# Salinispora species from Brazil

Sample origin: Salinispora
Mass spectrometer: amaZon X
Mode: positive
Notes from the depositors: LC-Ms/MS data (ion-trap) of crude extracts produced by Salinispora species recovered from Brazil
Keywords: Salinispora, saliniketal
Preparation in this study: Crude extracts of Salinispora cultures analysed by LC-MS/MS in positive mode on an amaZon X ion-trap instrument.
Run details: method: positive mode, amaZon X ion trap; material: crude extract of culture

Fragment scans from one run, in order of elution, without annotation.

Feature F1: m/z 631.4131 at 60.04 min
|Ion m/z|I|
|---:|---:|
|539.3688|999|
|623.3673|617|
|613.5234|587|
|603.2735|502|
|259.1170|481|
|505.1500|436|
|427.2733|364|
|562.3396|324|
|379.1812|300|
|609.1626|257|
|290.2108|248|
|355.1484|178|
|595.5541|114|
|227.1157|109|
|319.0828|89|
|545.4594|73|
|326.1461|72|
|573.4850|69|
|527.2399|58|
|316.2036|39|

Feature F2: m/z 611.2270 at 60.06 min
|Ion m/z|I|
|---:|---:|
|355.0500|999|
|356.0635|677|
|268.9184|294|
|284.9614|227|
|357.0451|198|
|285.9641|94|
|269.9537|80|
|287.0019|54|
|299.0222|51|
|356.3281|44|
|270.9401|38|
|254.1169|25|
|373.0533|23|
|300.9431|23|
|587.6487|21|
|556.2767|21|

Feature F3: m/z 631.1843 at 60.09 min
|Ion m/z|I|
|---:|---:|
|505.2865|999|
|550.4922|763|
|553.9301|619|
|546.7439|580|
|626.7426|516|
|609.1184|493|
|487.2122|478|
|605.4625|395|
|556.8716|395|
|217.1481|351|
|494.8990|310|
|627.9263|307|
|361.2731|244|
|287.1485|237|
|331.0547|237|
|494.2418|225|
|405.1489|223|
|496.3053|215|
|585.2736|199|
|349.1797|196|
|257.0858|189|
|629.4019|157|
|545.9297|151|
|241.1166|112|
|595.2416|108|
|416.0854|94|
|629.6016|92|
|506.4753|72|
|256.0844|61|
|456.2395|54|
|612.5560|52|
|289.0524|50|
|472.2666|38|
|554.3627|26|

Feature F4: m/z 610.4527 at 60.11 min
|Ion m/z|I|
|---:|---:|
|355.0475|999|
|268.9229|186|
|356.0565|169|
|284.9721|159|
|299.0222|42|
|414.9763|31|
|286.0468|25|
|532.2932|22|
|371.1430|22|
|407.1295|20|

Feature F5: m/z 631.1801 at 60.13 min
|Ion m/z|I|
|---:|---:|
|627.4009|999|
|608.7739|876|
|629.3682|854|
|460.3063|719|
|518.4008|564|
|505.2882|380|
|568.1489|370|
|417.3045|329|
|340.2422|310|
|593.3984|273|
|361.1815|241|
|292.9612|177|
|273.1795|154|
|531.1561|118|
|427.0219|115|
|622.3615|28|

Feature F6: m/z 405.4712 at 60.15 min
|Ion m/z|I|
|---:|---:|
|293.1732|999|
|335.2402|486|
|386.9620|310|
|241.1170|288|
|321.2731|265|
|294.0231|180|
|288.9602|165|
|268.9295|164|
|336.1484|141|
|317.0234|139|
|318.2734|138|
|346.2722|122|
|337.8986|91|
|359.2002|78|
|267.1157|71|
|360.2704|60|
|279.1790|57|
|344.2417|52|

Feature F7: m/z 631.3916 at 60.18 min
|Ion m/z|I|
|---:|---:|
|628.1848|999|
|629.5281|697|
|608.7485|508|
|613.4013|470|
|628.4955|413|
|627.3987|390|
|375.2742|322|
|561.3981|311|
|404.0667|310|
|609.1491|308|
|585.6113|287|
|611.3948|256|
|419.1941|249|
|628.7714|223|
|563.2015|207|
|560.4314|195|
|545.1800|185|
|465.3047|182|
|457.3671|157|
|494.1528|156|
|614.1493|152|
|241.0571|140|
|544.2111|138|
|351.1173|129|
|505.3279|124|
|561.9922|120|
|495.0862|119|
|626.9679|116|
|627.5619|111|
|441.3359|107|
|463.2106|107|
|606.9922|96|
|548.3669|90|
|373.2427|80|
|514.5244|78|
|528.3984|76|

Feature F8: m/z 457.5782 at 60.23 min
|Ion m/z|I|
|---:|---:|
|313.1392|999|
|261.0757|559|
|345.2144|446|
|369.1648|320|
|232.9921|300|
|411.3019|175|
|389.1683|154|
|343.2069|123|
|346.1169|110|
|314.2386|97|
|233.9162|68|
|373.1899|67|
|372.1793|65|
|252.0856|55|
|367.2731|50|
|358.2113|47|
|429.1809|41|
|440.3978|38|
|413.2440|33|
|412.2719|30|
|369.3346|26|

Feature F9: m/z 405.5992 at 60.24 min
|Ion m/z|I|
|---:|---:|
|335.2025|999|
|293.1458|716|
|336.1884|419|
|321.2335|406|
|388.2751|300|
|355.3137|264|
|235.0547|214|
|277.1936|190|
|315.2419|148|
|253.0857|141|
|347.1482|141|
|360.3047|139|
|255.1790|134|
|294.0866|116|
|359.1327|95|
|331.0170|69|
|308.2421|67|
|387.3637|63|
|352.2735|59|
|337.1384|50|
|291.0540|49|
|281.1772|39|
|388.0533|38|
|322.1794|33|
|317.0855|29|
|320.1773|24|

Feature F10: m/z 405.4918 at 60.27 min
|Ion m/z|I|
|---:|---:|
|335.2346|999|
|293.0803|429|
|321.2009|382|
|295.0614|248|
|293.2974|247|
|387.3044|211|
|268.8557|197|
|360.3408|194|
|377.3045|191|
|358.2417|172|
|359.1790|152|
|337.3041|148|
|320.9029|125|
|346.1978|122|
|316.0856|101|
|336.2992|97|
|389.3668|95|
|278.1484|95|
|361.2135|85|
|336.0530|79|
|270.1790|70|
|216.0228|68|
|337.9282|65|
|230.2105|42|
|346.3611|41|
|332.2085|37|
|320.0230|35|
|305.1768|34|
|224.0524|28|
|294.2091|24|

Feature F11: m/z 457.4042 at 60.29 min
|Ion m/z|I|
|---:|---:|
|313.0931|999|
|345.2004|249|
|369.1523|245|
|233.0522|196|
|261.0188|142|
|314.1621|131|
|438.3266|119|
|317.3671|108|
|373.1286|93|
|343.2119|89|
|370.1877|70|
|420.3046|64|
|448.8668|61|
|389.1019|55|
|313.2428|52|
|217.1170|51|
|346.2083|40|
|411.3510|39|
|390.2108|37|
|262.1480|33|
|369.4030|32|
|275.0545|30|
|399.3986|28|
|429.1736|27|
|412.0545|26|
|289.2111|26|
|261.2893|25|
|412.2817|24|
|320.9023|21|

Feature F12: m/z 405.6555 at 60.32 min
|Ion m/z|I|
|---:|---:|
|335.1898|999|
|293.1200|642|
|321.2197|463|
|294.2356|381|
|360.3695|332|
|378.2112|195|
|285.1794|139|
|249.1168|117|
|276.8986|112|
|268.9922|78|
|336.0253|71|
|317.0241|64|
|322.2079|55|
|359.0838|50|
|269.2234|42|

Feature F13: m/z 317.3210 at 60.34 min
|Ion m/z|I|
|---:|---:|
|300.2736|999|
|271.1485|860|
|255.2112|731|
|249.8348|502|
|272.1479|486|

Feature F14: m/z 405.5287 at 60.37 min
|Ion m/z|I|
|---:|---:|
|335.2116|999|
|321.1542|490|
|293.2009|367|
|274.9916|321|
|360.3356|117|
|277.2104|106|
|268.9288|96|
|294.0223|89|
|347.1489|80|
|359.0439|73|
|322.3664|70|
|387.2723|55|

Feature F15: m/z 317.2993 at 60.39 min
|Ion m/z|I|
|---:|---:|
|271.0858|999|
|247.1481|477|
|227.0231|285|
|230.2742|178|

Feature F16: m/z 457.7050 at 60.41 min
|Ion m/z|I|
|---:|---:|
|313.1293|999|
|369.1935|430|
|261.0545|398|
|345.2072|193|
|389.1173|150|
|411.3040|109|
|315.1566|95|
|265.1170|91|
|440.4129|75|
|373.2485|73|
|217.0865|62|
|442.3362|55|
|288.2418|54|
|413.1896|45|
|232.9410|43|
|343.2153|42|
|420.2418|42|
|419.2626|41|
|314.3075|41|
|276.0859|40|
|441.1340|39|
|262.0021|39|
|233.1476|37|
|414.2108|34|
|285.0858|34|
|344.3979|32|
|277.3042|28|
|265.8981|26|
|400.3969|24|
|374.2455|20|

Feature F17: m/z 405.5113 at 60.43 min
|Ion m/z|I|
|---:|---:|
|335.2276|999|
|293.0760|923|
|268.9833|274|
|347.2797|205|
|321.1844|204|
|386.4628|194|
|277.0856|189|
|368.3359|136|
|265.2733|135|
|282.1793|94|
|336.1793|90|
|263.1172|74|
|314.2422|71|
|294.1471|45|
|350.2099|35|
|359.2680|35|
|321.9629|31|
|240.1158|26|
|222.0828|23|
|377.1773|21|

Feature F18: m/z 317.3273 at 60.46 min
|Ion m/z|I|
|---:|---:|
|233.2108|999|
|219.0855|435|
|299.1456|196|
|271.1432|65|

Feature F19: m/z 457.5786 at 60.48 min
|Ion m/z|I|
|---:|---:|
|313.1569|999|
|369.2471|458|
|261.1151|401|
|343.2126|210|
|389.1033|146|
|315.0942|84|
|275.0895|84|
|281.8985|80|
|412.3785|75|
|370.3195|74|
|342.1484|65|
|385.1483|61|
|345.2078|57|
|397.2739|54|
|429.1796|48|
|373.0565|47|
|327.0230|46|
|314.0850|40|
|400.1515|39|
|425.3042|33|
|320.9509|33|
|390.3080|30|
|304.9298|26|
|329.1494|25|
|411.8048|24|
|351.2422|24|
|390.0676|22|
|420.1494|22|
|293.1787|21|
|441.4596|20|

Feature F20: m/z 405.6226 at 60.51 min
|Ion m/z|I|
|---:|---:|
|293.1112|999|
|319.0860|348|
|296.2105|340|
|294.1168|340|
|322.0548|281|
|387.1750|242|
|390.1797|213|
|335.1041|203|
|336.1800|180|
|317.1482|155|
|364.0550|132|
|271.0233|123|
|321.0855|112|
|250.1138|103|
|273.2109|100|
|335.2816|95|
|359.1482|79|
|337.1481|72|
|269.8949|70|
|269.1489|48|
|222.8965|27|

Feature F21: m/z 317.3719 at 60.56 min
|Ion m/z|I|
|---:|---:|
|285.0856|999|
|302.3956|337|

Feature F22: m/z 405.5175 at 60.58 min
|Ion m/z|I|
|---:|---:|
|335.1983|999|
|293.1417|714|
|360.1480|219|
|349.1483|152|
|387.2344|127|
|295.1134|124|
|336.8878|119|
|359.2109|119|
|321.2057|110|
|336.2148|109|
|251.0549|91|
|268.8042|80|
|345.1167|68|
|373.1175|62|
|369.0933|52|
|207.0227|43|
|270.9921|42|
|221.0550|41|
|377.1500|39|
|277.0046|38|
|385.2101|38|
|402.1483|36|
|235.0851|24|
|313.2121|21|

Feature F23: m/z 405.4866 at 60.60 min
|Ion m/z|I|
|---:|---:|
|293.1073|999|
|335.2236|824|
|336.1796|262|
|360.2752|215|
|345.0455|193|
|359.1078|165|
|294.1483|135|
|359.3575|116|
|304.8669|107|
|321.2421|103|
|387.3127|99|
|319.0549|90|
|268.9026|87|
|303.2108|70|
|370.3970|54|
|255.0535|53|
|347.0859|47|
|217.9889|23|

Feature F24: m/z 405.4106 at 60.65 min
|Ion m/z|I|
|---:|---:|
|293.1214|999|
|335.1749|859|
|359.1603|301|
|294.2275|161|
|321.0061|101|
|336.2135|90|
|295.2303|68|
|268.9287|68|
|303.3667|67|
|335.3693|67|
|302.2420|64|
|387.3989|63|
|277.1168|62|
|236.1158|50|
|298.1798|45|
|269.8046|39|
|321.2276|35|
|222.9293|25|

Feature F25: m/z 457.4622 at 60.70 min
|Ion m/z|I|
|---:|---:|
|313.1408|999|
|369.1907|515|
|261.1074|273|
|343.2770|148|
|314.0773|124|
|412.2518|100|
|275.0891|85|
|389.0078|83|
|421.0856|67|
|419.1673|61|
|243.0235|59|
|389.1964|57|
|352.9607|57|
|443.2739|51|
|371.1561|43|
|354.0544|43|
|276.0546|41|
|298.2732|31|
|438.2758|29|
|226.9609|29|
|420.4608|27|
|216.9601|26|
|373.2016|25|
|218.1476|22|
|399.3377|22|
|372.0234|21|

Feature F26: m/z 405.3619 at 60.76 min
|Ion m/z|I|
|---:|---:|
|335.1567|999|
|321.2847|256|
|293.0640|253|
|294.1656|233|
|273.1482|210|
|336.3001|199|
|268.8624|199|
|253.0859|186|
|337.2120|172|
|317.0233|156|
|333.2106|152|
|387.3674|128|
|292.2108|125|
|335.3165|120|
|330.1174|110|
|303.0233|88|
|228.0228|88|
|221.0858|88|
|260.0688|85|
|289.1784|78|
|295.1796|62|
|362.2728|57|
|359.2577|53|
|358.8672|52|
|291.0624|39|
|277.0524|30|
|260.2342|21|
|388.2684|21|

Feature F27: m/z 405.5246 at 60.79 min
|Ion m/z|I|
|---:|---:|
|293.1936|999|
|335.1601|646|
|321.0979|244|
|301.1794|185|
|336.1169|118|
|277.1171|114|
|268.9010|109|
|387.2131|92|
|358.8674|80|
|360.3045|60|
|361.1799|59|
|337.0228|52|
|345.1159|36|
|363.1768|33|

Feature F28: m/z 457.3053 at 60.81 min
|Ion m/z|I|
|---:|---:|
|313.1324|999|
|369.1967|429|
|261.1661|317|
|389.0248|170|
|370.1990|111|
|314.1400|105|
|439.2625|83|
|283.0237|76|
|264.0236|70|
|413.2422|62|
|424.3046|62|
|353.0691|59|
|399.2744|58|
|402.3043|58|
|303.0858|58|
|328.1796|55|
|371.2191|55|
|343.2928|52|
|370.9922|50|
|372.1484|42|
|331.2109|38|
|283.2571|35|
|304.9293|34|
|422.1173|33|
|252.8666|32|
|411.3109|28|
|390.2100|28|
|419.1944|27|
|398.2135|26|
|358.8984|26|
|299.1479|25|
|265.8973|25|
|420.1170|24|
|295.1164|24|
|429.3359|23|
|330.1791|22|

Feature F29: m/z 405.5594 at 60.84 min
|Ion m/z|I|
|---:|---:|
|335.1760|999|
|293.1097|603|
|359.2507|446|
|388.3068|278|
|319.1170|193|
|336.2748|180|
|317.0858|160|
|321.2375|129|
|277.1795|118|
|322.2106|105|
|321.7416|103|
|360.2119|80|
|387.1813|73|
|333.3347|63|
|251.0531|58|
|294.1483|56|
|315.1169|55|
|345.1475|44|
|225.0843|38|
|336.3438|26|
|261.1461|24|

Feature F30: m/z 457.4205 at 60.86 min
|Ion m/z|I|
|---:|---:|
|313.1480|999|
|369.2169|433|
|261.1282|242|
|389.0602|176|
|314.1534|107|
|343.1922|101|
|262.0745|70|
|413.2114|70|
|328.0721|68|
|370.2379|64|
|411.2973|64|
|388.0538|54|
|428.3358|51|
|312.1796|41|
|400.2122|40|
|288.1479|38|
|377.2106|37|
|410.1800|35|
|274.9789|34|
|375.3679|29|
|232.0851|29|
|344.2109|28|
|337.2734|27|
|397.2110|27|
|321.8978|23|
|399.3153|21|

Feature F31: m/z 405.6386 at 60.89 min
|Ion m/z|I|
|---:|---:|
|293.1733|999|
|335.1736|540|
|336.1613|351|
|321.2023|309|
|387.3215|290|
|313.1483|128|
|277.0551|123|
|269.0855|114|
|289.1477|107|
|295.2419|93|
|329.2107|88|
|264.9609|78|
|359.3050|74|
|345.2415|71|
|374.2411|69|
|333.1475|66|
|364.3038|54|
|330.1484|41|
|360.3338|24|

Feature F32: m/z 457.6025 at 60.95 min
|Ion m/z|I|
|---:|---:|
|313.1170|999|
|369.2040|500|
|261.1019|370|
|314.0854|236|
|389.2278|131|
|413.3360|91|
|411.3126|74|
|370.2955|69|
|262.0732|58|
|386.1483|57|
|378.0855|54|
|401.2108|43|
|439.2417|36|
|444.1797|30|
|339.2720|24|
|413.8656|24|

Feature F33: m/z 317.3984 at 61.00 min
|Ion m/z|I|
|---:|---:|
|261.2108|999|
|271.2109|655|

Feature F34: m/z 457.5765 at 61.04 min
|Ion m/z|I|
|---:|---:|
|313.1094|999|
|369.2161|367|
|261.1203|341|
|427.3046|94|
|314.1557|93|
|372.9406|70|
|419.2734|61|
|315.1791|44|
|422.1191|42|
|343.2421|40|
|261.3030|39|
|313.3622|36|
|410.3984|36|
|390.0478|33|
|355.1480|33|
|414.4298|33|
|240.8672|32|
|389.1074|32|
|411.2678|30|
|287.9836|30|
|387.2737|30|
|301.0125|29|
|266.0858|23|
|276.9922|22|
|233.0544|22|
|383.3044|21|

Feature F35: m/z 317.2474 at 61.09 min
|Ion m/z|I|
|---:|---:|
|298.1791|999|
|273.1163|581|
|203.9868|127|

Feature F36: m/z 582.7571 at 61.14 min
|Ion m/z|I|
|---:|---:|
|579.3556|999|
|571.4309|963|
|572.4352|937|
|578.8992|874|
|535.2988|774|
|548.3859|606|
|496.5238|596|
|331.2747|576|
|244.1480|486|
|496.9925|475|
|510.2423|471|
|379.2736|460|
|474.3787|413|
|294.2743|410|
|524.3987|410|
|523.4612|403|
|532.3047|389|
|315.1484|379|
|558.3676|360|
|537.2717|354|
|387.0547|353|
|230.0544|332|
|433.2429|325|
|525.8993|321|
|427.2422|318|
|293.1856|318|
|514.1292|318|
|554.0240|318|
|544.3999|312|
|447.4921|287|
|389.2100|276|
|398.3047|275|
|242.8070|269|
|261.2103|266|
|548.5836|262|
|545.3668|255|

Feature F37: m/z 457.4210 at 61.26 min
|Ion m/z|I|
|---:|---:|
|313.1515|999|
|369.1899|487|
|261.0970|407|
|388.9862|170|
|314.2038|147|
|397.1299|115|
|370.2540|90|
|343.2185|83|
|438.3040|71|
|232.9607|66|
|411.4454|63|
|217.0282|60|
|413.3231|55|
|399.2773|53|
|320.7755|46|
|339.1490|42|
|436.3983|38|
|325.2108|35|
|389.2883|34|
|311.2420|31|
|297.1169|27|
|373.0887|26|
|315.1799|23|
|262.1788|21|

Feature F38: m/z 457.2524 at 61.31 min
|Ion m/z|I|
|---:|---:|
|313.1298|999|
|261.0841|422|
|369.2513|253|
|411.2560|94|
|389.0548|72|
|374.7110|62|
|327.2303|60|
|371.0858|57|
|243.0546|57|
|423.1169|50|
|259.9312|43|
|343.3048|41|
|401.0234|41|
|428.3983|41|
|232.2416|38|
|271.1479|37|
|314.1378|35|
|397.3990|33|
|319.7736|33|
|326.1485|31|
|420.2109|31|
|410.2430|31|
|389.8669|30|
|358.2107|29|
|400.2735|28|
|363.2732|27|
|418.2733|27|
|202.0863|26|
|438.9916|25|
|370.1461|25|
|375.1493|25|
|287.1790|24|
|422.2151|23|
|439.4925|23|
|289.2726|23|

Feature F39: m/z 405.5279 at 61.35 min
|Ion m/z|I|
|---:|---:|
|335.1996|999|
|293.1628|829|
|321.1486|272|
|249.0545|154|
|298.1491|153|
|387.2109|148|
|328.1167|130|
|276.9609|123|
|359.2181|115|
|277.3067|100|
|269.9298|93|
|295.1811|91|
|345.3668|88|
|251.0548|86|
|271.2098|69|
|378.2406|28|

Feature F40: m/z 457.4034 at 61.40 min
|Ion m/z|I|
|---:|---:|
|313.1278|999|
|369.2213|423|
|261.1095|345|
|389.0837|169|
|227.0757|90|
|347.2733|80|
|303.0546|56|
|411.3022|53|
|359.2669|52|
|289.2026|52|
|314.0807|49|
|387.2734|48|
|401.1797|48|
|343.3327|47|
|262.0309|44|
|388.0230|40|
|412.2759|37|
|373.0981|37|
|415.1479|34|
|327.1795|33|
|425.1359|32|
|413.3361|30|
|318.3044|27|
|399.0547|26|
|393.2412|22|
|250.3040|22|
|357.1797|21|
|390.0883|20|
